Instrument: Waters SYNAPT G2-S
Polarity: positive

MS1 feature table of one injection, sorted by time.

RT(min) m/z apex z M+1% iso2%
0.63 175.119 2.5e4 - - -
0.63 130.086 1.1e4 - - -
0.63 158.092 3.1e3 - - -
0.63 110.071 2.5e3 - - -
0.71 118.086 3.2e4 1 5 -
0.71 142.949 1.0e4 - - -
0.71 332.095 8.5e3 - - -
0.71 272.171 4.1e3 - - -
0.71 274.092 2.9e3 - - -
0.71 245.078 2.2e3 - - -
0.77 144.102 4.7e4 1 7 -
0.77 187.108 6.7e3 - - -
0.77 130.050 3.3e3 - - -
0.77 361.207 3.0e3 - - -
0.77 168.065 2.9e3 - - -
0.77 314.085 2.4e3 - - -
0.77 296.098 1.8e3 - - -
0.77 301.151 1.6e3 - - -
0.85 166.086 2.0e4 - - -
0.85 259.129 1.3e4 - - -
0.85 215.139 1.1e4 - - -
0.85 243.134 9.5e3 - - -
0.85 201.123 8.3e3 - - -
0.85 229.118 8.2e3 - - -
0.85 213.124 7.1e3 - - -
0.85 182.081 6.2e3 - - -
0.85 147.076 5.8e3 - - -
0.85 116.071 5.8e3 - - -
0.85 124.039 4.9e3 - - -
0.85 268.127 4.8e3 - - -
0.85 260.197 4.7e3 - - -
0.85 375.224 4.4e3 - - -
0.85 148.061 4.3e3 - - -
0.85 129.102 3.8e3 - - -
0.85 183.113 3.5e3 - - -
0.85 246.144 3.5e3 - - -
0.85 212.091 3.4e3 - - -
0.85 279.096 3.3e3 - - -
0.85 241.117 3.2e3 - - -
0.85 255.133 3.0e3 - - -
